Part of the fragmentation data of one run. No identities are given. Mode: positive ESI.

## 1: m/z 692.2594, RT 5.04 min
	139.9598:0.36
	151.0755:0.38
	191.1385:0.34
	256.9060:0.35
	308.7707:0.35
	440.7126:0.34
	514.9925:0.36
	528.2216:0.35
	559.1526:0.35
	602.2424:0.35
	659.2247:0.45
	660.2518:0.61
	662.2444:0.36
	692.2668:1.00

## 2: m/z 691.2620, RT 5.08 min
	197.8865:0.16
	251.0987:0.15
	337.1010:0.16
	356.2884:0.17
	573.1961:0.20
	632.2116:0.16
	659.2344:0.20
	660.2375:0.30
	661.2418:0.24
	662.2603:0.21
	673.2506:0.21
	674.2661:0.14
	675.2537:0.28
	691.2565:1.00

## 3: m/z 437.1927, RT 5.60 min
	119.0780:0.12
	129.0562:0.10
	158.9983:0.08
	170.0089:0.11
	179.0267:0.09
	189.1101:0.09
	192.0245:0.10
	206.1222:0.09
	245.9094:0.11
	257.0685:0.09
	304.1354:0.11
	305.0062:0.12
	309.9629:0.10
	437.1923:1.00

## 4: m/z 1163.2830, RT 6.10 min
	147.0006:0.10
	167.0361:0.11
	169.0151:0.12
	233.8260:0.12
	242.2798:1.00
	243.2821:0.11
	293.1667:0.11
	293.2144:0.14
	311.1573:0.14
	363.1993:0.13
	365.0998:0.11
	632.2867:0.11
	702.3873:0.11
	808.5118:0.12

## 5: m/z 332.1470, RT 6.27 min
	105.0226:0.26
	106.0236:0.12
	109.0541:0.14
	117.0560:0.10
	131.0694:0.15
	149.0500:1.00
	154.0834:0.11
	157.0912:0.11
	171.0473:0.11
	189.0361:0.13
	214.1005:0.14
	222.1002:0.16
	223.1057:0.14
	295.1985:0.11

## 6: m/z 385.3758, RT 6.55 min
	119.8646:0.13
	147.1019:0.11
	164.9308:0.09
	169.0772:0.12
	172.0968:0.10
	195.0943:0.08
	202.0864:0.09
	270.1714:0.08
	283.9551:0.11
	286.0189:0.13
	291.9155:0.08
	314.3530:0.16
	324.3236:1.00
	327.1655:0.10

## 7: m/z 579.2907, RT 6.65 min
	115.0217:0.09
	115.0451:0.13
	140.0633:0.09
	223.0971:0.10
	230.9926:0.09
	245.1183:0.10
	246.0747:0.10
	268.1821:0.09
	289.9355:0.12
	301.1377:1.00
	302.1414:0.33
	319.1505:0.19
	462.0130:0.09
	535.2393:0.09

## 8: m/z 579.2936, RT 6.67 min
	199.0517:0.13
	209.0322:0.17
	249.1622:0.13
	252.0542:0.14
	257.0049:0.16
	287.0758:0.14
	297.2416:0.15
	301.1379:1.00
	302.1420:0.23
	304.2326:0.13
	337.2050:0.13
	372.7823:0.17
	438.0003:0.13
	535.2900:0.13

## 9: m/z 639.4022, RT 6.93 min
	165.0457:0.20
	325.9514:0.13
	337.0989:0.15
	343.1405:0.13
	365.1416:0.12
	375.2270:0.14
	399.1190:0.12
	467.2822:0.16
	485.2990:0.39
	486.3062:0.14
	522.2261:0.13
	581.3477:0.14
	621.3866:0.12
	639.3987:1.00

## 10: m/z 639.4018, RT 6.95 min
	177.0822:0.09
	208.0617:0.06
	311.1574:0.06
	325.1695:0.10
	392.2351:0.06
	485.3004:0.14
	486.3058:0.07
	529.3198:0.09
	547.3386:0.06
	548.3470:0.07
	603.3724:0.07
	621.3853:0.17
	622.3928:0.07
	639.4024:1.00

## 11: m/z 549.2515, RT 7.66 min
	123.0700:0.10
	305.1414:0.12
	421.2435:0.14
	422.2433:0.10
	437.1224:0.12
	447.2253:0.14
	461.1855:0.20
	476.2287:0.14
	493.2549:0.18
	521.2579:0.24
	521.3311:0.11
	522.2628:0.18
	547.5092:0.10
	549.2513:1.00

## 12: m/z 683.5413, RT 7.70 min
	296.8098:0.15
	304.9715:0.13
	351.2224:0.24
	352.2328:0.12
	353.2632:1.00
	354.2704:0.22
	355.2724:0.13
	356.7727:0.14
	361.2057:0.15
	376.3099:0.13
	385.1709:0.12
	450.8777:0.15
	605.5249:0.13
	680.2643:0.16

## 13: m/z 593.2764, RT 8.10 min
	294.2434:0.04
	302.9475:0.05
	358.8747:0.04
	432.1703:0.05
	460.2338:0.06
	461.2826:0.04
	505.2247:0.07
	506.2238:0.04
	533.1901:0.04
	533.2543:0.24
	534.2542:0.05
	535.2660:0.05
	591.2623:0.12
	593.2773:1.00

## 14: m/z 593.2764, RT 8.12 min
	164.9257:0.04
	461.2291:0.06
	462.2449:0.06
	492.2565:0.05
	493.2515:0.05
	520.2489:0.04
	531.2437:0.07
	533.2552:0.27
	534.2634:0.12
	534.3083:0.04
	565.2548:0.04
	581.5826:0.04
	591.2607:0.09
	593.2751:1.00

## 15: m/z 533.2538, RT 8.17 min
	108.0744:0.15
	165.0891:0.13
	292.1227:0.10
	346.3182:0.11
	458.2560:0.10
	459.2704:0.16
	477.2374:0.10
	484.9005:0.10
	500.2163:0.16
	515.2426:1.00
	516.2416:0.39
	517.2559:0.13
	518.2404:0.19
	533.2554:0.65

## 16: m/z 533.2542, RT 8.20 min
	113.0494:0.09
	183.0952:0.10
	246.8642:0.08
	406.1793:0.09
	488.2553:0.09
	489.2643:0.10
	500.2153:0.25
	501.2217:0.10
	505.2662:0.16
	506.2581:0.11
	515.2431:1.00
	516.2492:0.38
	531.2441:0.09
	533.2517:0.56

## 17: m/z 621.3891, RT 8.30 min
	177.0954:0.15
	221.1031:0.12
	233.1182:0.12
	261.1449:0.13
	274.1544:0.13
	318.8307:0.14
	455.2057:0.16
	467.2959:0.13
	490.2556:0.12
	514.2750:0.12
	529.3243:0.38
	546.2150:0.12
	619.4366:0.12
	621.3942:1.00

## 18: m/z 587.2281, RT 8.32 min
	200.8617:0.10
	482.1976:0.11
	483.2146:0.22
	484.2171:0.15
	499.1997:0.11
	511.2112:0.29
	513.2122:0.11
	527.2021:0.12
	528.2067:0.19
	530.2146:0.12
	542.2192:0.11
	543.2431:0.21
	552.8101:0.10
	587.2316:1.00

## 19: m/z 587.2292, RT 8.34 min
	147.1139:0.13
	197.0679:0.13
	204.0580:0.12
	293.7318:0.12
	401.2064:0.12
	482.2137:0.14
	483.2054:0.28
	485.2316:0.18
	511.2081:0.18
	512.1919:0.14
	516.3190:0.12
	527.2148:0.16
	543.2352:0.24
	587.2269:1.00

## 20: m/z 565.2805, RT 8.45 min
	143.9842:0.13
	146.9911:0.12
	295.1478:0.18
	300.1308:0.14
	308.2889:0.14
	309.2495:0.13
	403.2681:0.14
	434.1894:0.14
	449.2374:0.14
	450.2365:0.12
	515.2710:0.14
	547.2683:0.27
	549.2740:0.13
	565.2814:1.00

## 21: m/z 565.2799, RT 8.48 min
	175.1930:0.12
	198.8662:0.09
	277.0035:0.08
	280.1389:0.08
	280.2567:0.08
	324.7283:0.09
	396.3197:0.08
	421.1942:0.08
	458.4939:0.08
	492.2079:0.14
	515.2357:0.08
	537.2882:0.12
	547.2726:0.15
	565.2818:1.00

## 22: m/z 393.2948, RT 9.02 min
	103.9964:0.10
	121.0142:0.10
	142.0297:0.07
	149.0143:1.00
	150.0190:0.08
	151.0019:0.08
	156.9442:0.10
	157.0787:0.08
	167.0204:0.08
	167.0461:0.09
	194.1539:0.11
	273.7147:0.07
	337.1422:0.09
	351.1809:0.08

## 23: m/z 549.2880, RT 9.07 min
	98.9047:0.10
	149.0615:0.11
	196.8633:0.10
	243.8439:0.10
	248.2029:0.10
	266.7679:0.11
	415.7135:0.10
	435.5034:0.12
	452.2379:0.10
	461.2784:0.12
	520.2427:0.14
	521.2949:0.18
	547.2673:0.16
	549.2849:1.00

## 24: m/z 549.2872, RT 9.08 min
	82.9354:0.10
	105.0638:0.09
	116.0367:0.10
	133.0917:0.10
	198.8625:0.09
	280.6888:0.11
	434.2423:0.10
	435.2575:0.09
	447.2236:0.21
	448.2249:0.11
	521.2911:0.33
	522.2916:0.19
	547.2665:0.20
	549.2869:1.00

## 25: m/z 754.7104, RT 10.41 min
	198.8525:0.23
	256.8202:0.16
	372.7344:0.18
	374.7333:0.20
	428.6975:0.21
	430.6980:0.27
	432.6930:0.56
	434.6895:0.38
	436.6921:0.18
	486.6589:0.22
	487.6924:0.17
	488.6545:1.00
	490.6508:0.50
	751.5331:0.18

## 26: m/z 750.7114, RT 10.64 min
	254.8157:0.38
	372.7368:0.34
	374.7396:0.38
	376.7316:0.34
	425.7387:0.33
	427.7325:0.66
	428.6935:0.44
	429.7356:0.41
	430.6951:1.00
	432.6951:0.71
	434.6853:0.21
	485.7019:0.35
	486.6585:0.29
	488.6523:0.66

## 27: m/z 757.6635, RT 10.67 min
	254.8155:0.21
	256.8208:0.22
	376.7289:0.18
	428.7005:0.25
	430.6972:0.52
	432.6958:0.27
	434.6844:0.45
	486.6549:0.27
	488.6558:0.53
	490.6508:1.00
	492.6510:0.26
	544.6122:0.19
	545.6550:0.24
	546.6107:0.41

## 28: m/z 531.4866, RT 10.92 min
	80.9360:0.15
	111.0733:0.14
	147.0177:0.17
	162.0967:0.15
	193.1226:0.14
	199.0827:0.12
	228.0594:0.14
	297.0293:0.16
	331.1656:0.14
	337.0993:0.12
	352.1548:0.15
	357.1562:0.13
	470.3009:0.13
	531.4885:1.00

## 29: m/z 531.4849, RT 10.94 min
	150.9997:0.12
	181.0767:0.16
	183.0495:0.13
	200.8535:0.15
	209.0695:0.21
	227.0187:0.15
	249.1527:0.11
	255.1152:0.16
	255.9223:0.14
	296.2860:0.14
	373.2621:0.12
	374.9692:0.13
	407.0692:0.11
	531.4843:1.00

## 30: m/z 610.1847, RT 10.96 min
	167.0456:0.22
	221.0764:0.25
	239.0891:0.70
	266.9930:0.30
	281.0472:0.31
	285.0068:0.71
	299.0570:0.54
	301.0548:0.20
	344.9712:0.22
	355.0676:1.00
	356.0710:0.67
	373.0751:0.20
	415.0345:0.22
	418.9995:0.22

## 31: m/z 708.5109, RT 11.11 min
	246.0436:0.13
	254.8204:0.19
	439.2085:0.16
	495.2640:0.75
	496.2715:0.22
	551.3255:1.00
	551.4316:0.20
	552.3247:0.32
	553.3302:0.21
	607.3906:0.84
	608.3970:0.46
	663.4542:0.92
	663.5526:0.13
	664.4592:0.28

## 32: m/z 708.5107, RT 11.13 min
	115.0643:0.25
	147.0031:0.16
	230.9744:0.18
	258.8085:0.21
	363.1768:0.15
	418.0960:0.19
	477.4881:0.16
	495.2589:0.44
	551.3295:0.84
	552.3423:0.27
	607.3932:1.00
	608.3960:0.33
	663.4519:0.48
	664.4569:0.45

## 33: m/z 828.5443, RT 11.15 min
	124.0745:0.15
	131.0194:0.05
	148.0775:0.06
	163.0890:0.16
	164.0811:0.08
	164.1081:0.09
	165.1052:0.27
	166.0887:1.00
	167.0912:0.20
	168.1042:0.08
	170.0817:0.05
	443.7643:0.05
	510.8217:0.05
	685.4491:0.07

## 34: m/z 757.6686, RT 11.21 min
	256.8206:0.26
	370.7390:0.18
	374.7387:0.21
	428.6974:0.22
	430.6977:0.58
	432.6908:0.27
	434.6944:0.57
	436.6916:0.19
	486.6546:0.20
	488.6550:0.65
	490.6509:1.00
	494.6541:0.24
	546.6118:0.25
	548.6225:0.24

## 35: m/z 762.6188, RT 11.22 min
	196.8554:0.27
	256.8203:0.27
	275.0324:0.24
	316.7756:0.26
	370.7393:0.36
	372.7346:0.25
	374.7315:0.32
	432.6897:0.60
	434.7035:0.28
	488.6557:0.38
	492.7416:0.23
	546.6149:1.00
	548.6090:0.57
	550.6134:0.59

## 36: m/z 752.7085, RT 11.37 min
	198.8523:0.21
	254.8165:0.21
	256.8123:0.18
	258.8095:0.19
	372.7340:0.25
	374.7386:0.19
	376.7308:0.20
	430.6949:0.69
	432.6924:1.00
	434.6866:0.28
	485.6909:0.21
	486.6571:0.54
	488.6548:0.69
	749.4922:0.18

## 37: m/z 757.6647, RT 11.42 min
	254.8180:0.55
	255.0704:0.22
	256.8182:0.24
	372.7358:0.25
	430.6964:0.51
	432.6958:0.57
	434.6885:0.25
	436.6863:0.28
	486.6595:0.24
	488.6513:0.24
	490.6517:1.00
	541.6606:0.23
	544.6127:0.40
	546.6133:0.31

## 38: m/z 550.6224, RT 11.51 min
	80.9341:0.76
	103.9966:0.70
	167.0361:0.60
	206.8934:0.63
	254.8167:0.69
	256.1067:0.61
	256.2626:1.00
	283.2587:0.64
	320.9284:0.64
	322.2367:0.60
	351.1366:0.67
	357.2721:0.60
	365.1302:0.66
	455.1889:0.64

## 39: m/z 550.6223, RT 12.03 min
	80.9321:0.12
	82.9314:0.11
	82.9568:0.10
	152.0050:0.13
	211.0437:0.13
	233.0196:0.11
	286.8930:0.11
	290.0634:0.10
	298.3425:0.15
	367.1643:0.11
	371.1632:0.11
	377.0921:0.11
	424.4555:0.11
	550.6270:1.00

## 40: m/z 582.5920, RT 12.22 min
	120.9794:0.18
	202.8518:0.13
	210.9881:0.16
	222.8565:0.13
	242.0900:0.16
	254.2468:0.13
	264.0797:0.16
	281.2877:0.17
	282.2742:1.00
	299.3006:0.34
	343.2289:0.14
	380.1797:0.14
	537.5300:0.21
	537.5732:0.14

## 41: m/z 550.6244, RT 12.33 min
	103.9967:0.10
	123.0703:0.09
	133.0046:0.10
	198.8596:0.09
	233.0215:0.09
	258.8114:0.14
	261.0201:0.09
	276.0919:0.10
	308.3206:0.09
	364.0566:0.09
	393.1376:0.10
	495.0569:0.10
	520.0487:0.09
	550.6260:1.00

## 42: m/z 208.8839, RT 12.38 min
	57.0243:0.14
	80.0333:0.12
	109.0625:0.25
	119.0454:0.14
	120.0737:0.11
	123.0701:0.10
	123.0877:0.26
	124.0805:0.24
	148.0794:0.46
	150.0571:1.00
	151.0579:0.13
	163.0927:0.11
	165.1096:0.12
	207.1194:0.11

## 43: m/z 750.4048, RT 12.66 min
	254.8251:0.23
	372.7400:0.23
	374.7293:0.26
	425.7467:0.21
	427.7476:0.27
	429.7297:0.16
	430.6996:0.36
	432.6880:0.31
	434.6917:0.20
	511.5558:0.16
	709.3803:1.00
	710.3845:0.23
	711.3820:0.65
	712.3918:0.20

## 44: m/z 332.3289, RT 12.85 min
	77.0261:0.30
	91.0430:0.17
	106.0772:0.15
	119.0761:0.13
	124.0781:0.13
	135.1039:0.14
	149.0500:1.00
	175.0858:0.14
	201.0878:0.14
	218.0784:0.15
	240.2628:0.17
	241.2728:0.14
	287.1638:0.17
	332.3258:0.57

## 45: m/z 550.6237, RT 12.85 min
	147.0083:0.56
	168.0316:0.28
	172.0294:0.19
	175.0989:0.19
	198.8566:0.20
	205.0367:0.20
	275.1219:0.21
	295.0115:0.20
	298.3364:0.19
	309.1172:0.17
	437.1943:0.18
	489.2232:0.19
	500.2324:0.17
	550.6277:1.00

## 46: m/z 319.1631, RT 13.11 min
	111.0754:0.09
	174.1214:0.08
	187.8575:0.08
	212.0975:0.11
	213.1087:0.44
	214.1037:0.15
	237.1079:0.19
	238.1060:0.18
	240.1178:0.09
	247.0942:0.08
	261.1047:0.09
	263.1143:0.13
	278.1403:0.27
	319.1633:1.00

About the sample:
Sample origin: Porites
Acquired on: maXis
Study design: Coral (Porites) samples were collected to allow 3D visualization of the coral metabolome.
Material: coral tissue
Title: 3D Coral Metabolomics
